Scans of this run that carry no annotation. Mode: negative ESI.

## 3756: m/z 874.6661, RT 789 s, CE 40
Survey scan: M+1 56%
strong (>30%): 61.987
medium (5-30%): 78.958 797.656
weak (<5%): 168.042 874.672

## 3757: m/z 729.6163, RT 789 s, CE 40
strong (>30%): 281.249 282.252
medium (5-30%): 78.958 683.608 61.987 140.010 253.218 464.312 310.286
weak (<5%): 309.279 361.762 51.030

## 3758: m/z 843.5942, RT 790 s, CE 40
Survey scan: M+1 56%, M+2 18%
strong (>30%): 115.919
medium (5-30%): 158.975 78.957 783.637
weak (<5%): 116.927 100.932 168.043 393.186 99.924 58.889 222.984 63.016 501.913 226.974

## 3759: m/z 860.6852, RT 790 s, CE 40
strong (>30%): 78.958 115.919 800.666
medium (5-30%): 158.975 116.920 168.042 80.962 799.663 159.976
weak (<5%): 169.046 798.653 100.932 99.924 281.249 122.984 170.046 493.399 309.283 484.264 165.959 239.255

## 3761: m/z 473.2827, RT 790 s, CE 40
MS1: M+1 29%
strong (>30%): 473.283
medium (5-30%): 205.159 457.252
weak (<5%): 265.934 245.188 57.060

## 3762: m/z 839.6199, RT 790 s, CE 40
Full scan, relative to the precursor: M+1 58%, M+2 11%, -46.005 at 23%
strong (>30%): 115.919
medium (5-30%): 158.975
weak (<5%): 553.619 236.205

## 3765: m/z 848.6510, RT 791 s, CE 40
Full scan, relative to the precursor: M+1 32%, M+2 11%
strong (>30%): 61.987
medium (5-30%): 78.958 771.641 798.659
weak (<5%): 168.042 848.647

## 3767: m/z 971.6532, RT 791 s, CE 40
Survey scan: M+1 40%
strong (>30%): 115.919
medium (5-30%): 158.975
weak (<5%): 116.927 99.924 100.932 731.261 196.172 170.860 134.931

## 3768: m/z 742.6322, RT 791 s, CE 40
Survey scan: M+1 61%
strong (>30%): 61.987
weak (<5%): 283.696 626.348 241.156 131.896 90.064 183.857

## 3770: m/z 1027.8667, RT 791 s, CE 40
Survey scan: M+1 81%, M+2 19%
strong (>30%): 981.858 699.608 325.185 257.271 1016.839 326.190 525.491 274.138 384.347

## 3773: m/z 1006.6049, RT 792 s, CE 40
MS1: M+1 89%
strong (>30%): 91.930 90.932 149.936 78.958 193.926 325.186 90.922 146.923 159.893 192.929 744.842 226.999
medium (5-30%): 649.478 183.012 89.924 855.938 203.205 675.628 299.804 239.796

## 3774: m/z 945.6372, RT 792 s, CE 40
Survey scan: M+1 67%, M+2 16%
strong (>30%): 115.919 158.975
weak (<5%): 99.924 116.927 100.932

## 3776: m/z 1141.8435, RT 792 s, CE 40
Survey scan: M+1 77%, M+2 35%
strong (>30%): 115.919
medium (5-30%): 158.975 99.924
weak (<5%): 116.927 100.932 113.925 132.922 985.670

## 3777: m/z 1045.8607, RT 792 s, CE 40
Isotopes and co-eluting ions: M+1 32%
strong (>30%): 382.246 643.645 728.582 559.858 289.989 145.177

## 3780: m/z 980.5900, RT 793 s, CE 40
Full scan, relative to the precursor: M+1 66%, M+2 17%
strong (>30%): 90.932 91.930 149.936 78.958 193.926 90.922
medium (5-30%): 192.929 93.945 146.922 89.924 107.925 590.328 874.568 109.941 147.920 344.233 462.779 105.919 613.544 387.309

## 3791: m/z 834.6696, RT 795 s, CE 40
strong (>30%): 283.264 78.958 774.626
medium (5-30%): 255.234 168.042 311.295 80.962
weak (<5%): 773.648 508.340 70.104 772.650 170.047 224.070 257.065 105.093 346.044 98.970

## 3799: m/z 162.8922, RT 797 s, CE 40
strong (>30%): 162.893
medium (5-30%): 92.994 142.992 145.890 116.920
weak (<5%): 118.991 68.994 94.992 114.999 121.040 119.012 91.018

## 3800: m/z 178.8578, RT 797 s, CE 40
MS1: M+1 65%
strong (>30%): 178.858
medium (5-30%): 161.885 162.893 92.994
weak (<5%): 130.992 134.987 90.997 116.920 159.005 158.988 111.004 138.999 85.114

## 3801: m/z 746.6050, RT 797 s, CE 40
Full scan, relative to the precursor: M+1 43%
strong (>30%): 61.987
weak (<5%): 468.145 700.619 577.686 255.853 354.078 425.320

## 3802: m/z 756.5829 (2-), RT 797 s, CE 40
strong (>30%): 756.585 280.236 279.233 281.239
medium (5-30%): 493.351
weak (<5%): 494.356 140.011 196.038 492.348 309.281 476.343 296.305 226.694 109.016 509.528 307.266 413.496 294.394 145.406 237.330 115.920 259.586 269.928 264.772 173.784

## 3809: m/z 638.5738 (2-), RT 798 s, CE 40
strong (>30%): 592.565 1016.654 107.527 321.396 1149.389 388.313 137.518 258.289 350.371

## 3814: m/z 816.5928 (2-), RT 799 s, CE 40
strong (>30%): 816.591 327.233 115.919
medium (5-30%): 158.974 283.243 506.362 140.010 488.352 116.919 756.588 281.249 196.037 533.025 303.339 121.909 482.523 285.077

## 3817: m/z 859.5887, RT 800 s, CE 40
strong (>30%): 78.958 115.919 799.664
medium (5-30%): 168.042 158.975
weak (<5%): 798.658 80.962 169.046 70.008 116.927 99.924 656.680 767.391 253.756 112.142

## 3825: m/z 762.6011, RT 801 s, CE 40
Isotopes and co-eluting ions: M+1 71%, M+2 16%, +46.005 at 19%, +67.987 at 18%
strong (>30%): 61.987
weak (<5%): 256.866 256.837 261.909 175.038

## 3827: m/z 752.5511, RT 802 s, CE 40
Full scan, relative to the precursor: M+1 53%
strong (>30%): 115.919
medium (5-30%): 158.975
weak (<5%): 99.924 630.695 566.397 100.932 198.861 102.064 54.055 115.850

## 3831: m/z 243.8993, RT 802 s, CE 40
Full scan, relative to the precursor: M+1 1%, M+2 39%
strong (>30%): 61.987
medium (5-30%): 197.906 243.900
weak (<5%): 159.893 151.912 119.922 200.850

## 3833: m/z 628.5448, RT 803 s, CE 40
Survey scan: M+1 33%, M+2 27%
strong (>30%): 450.323 404.789 394.486 214.097 235.246 523.035

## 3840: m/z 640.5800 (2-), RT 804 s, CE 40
strong (>30%): 594.574
medium (5-30%): 337.332 338.331 735.880 138.164 195.320 178.872

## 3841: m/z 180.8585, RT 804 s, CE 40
strong (>30%): 180.858
medium (5-30%): 163.887
weak (<5%): 136.982 79.956 164.895 68.994 92.993 161.002 160.985 140.995 132.989 94.992 104.995 167.069

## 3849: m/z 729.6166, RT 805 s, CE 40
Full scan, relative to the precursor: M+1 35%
strong (>30%): 226.746 114.063 223.414 105.806 154.314 71.831

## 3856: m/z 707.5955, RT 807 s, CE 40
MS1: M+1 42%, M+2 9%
strong (>30%): 61.987

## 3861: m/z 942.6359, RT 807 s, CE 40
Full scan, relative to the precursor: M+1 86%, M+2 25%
strong (>30%): 115.919
medium (5-30%): 158.974
weak (<5%): 297.150 116.927 634.802 370.711 599.933 278.238 439.500 351.299 293.853

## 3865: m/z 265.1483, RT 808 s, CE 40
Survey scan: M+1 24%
strong (>30%): 96.959 265.148
medium (5-30%): 216.989 244.985 178.991
weak (<5%): 204.991 224.996 176.995 164.894 190.086 112.984 217.008 79.956 116.994 197.000 141.106 156.988 126.928 163.015

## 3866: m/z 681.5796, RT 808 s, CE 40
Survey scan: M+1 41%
strong (>30%): 61.987

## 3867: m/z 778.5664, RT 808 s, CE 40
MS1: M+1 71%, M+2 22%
strong (>30%): 115.919
medium (5-30%): 158.975 61.987
weak (<5%): 303.234 116.927 97.006 334.169 255.233 62.063

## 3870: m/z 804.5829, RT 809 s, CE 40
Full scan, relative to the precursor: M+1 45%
strong (>30%): 115.919 78.958 281.250 158.975
medium (5-30%): 215.850 582.995 459.540 122.130

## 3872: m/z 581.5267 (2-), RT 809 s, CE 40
strong (>30%): 771.964 687.502 932.163 535.520 222.746 122.244 137.212 109.806 84.708

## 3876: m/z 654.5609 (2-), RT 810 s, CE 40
strong (>30%): 96.503 115.582

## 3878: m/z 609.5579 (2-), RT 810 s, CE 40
strong (>30%): 563.551 1065.611 700.073 616.652 390.231 255.438 220.299 424.728 552.065 146.399

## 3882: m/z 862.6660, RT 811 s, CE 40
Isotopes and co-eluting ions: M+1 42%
strong (>30%): 61.987
medium (5-30%): 78.958 785.654
weak (<5%): 862.666 168.043 854.046 585.710 623.683 276.756 73.011

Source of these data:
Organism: Mus musculus
Instrument: Thermo Q Exactive Plus Orbitrap
Material: heart
Method: negative ion mode, reversed phase C18
Genotype: Fgf21 floxed control (wild type)
Time: 8 weeks post-surgery
Treatment: sham surgery (control)
Sample: surgery: Sham
Data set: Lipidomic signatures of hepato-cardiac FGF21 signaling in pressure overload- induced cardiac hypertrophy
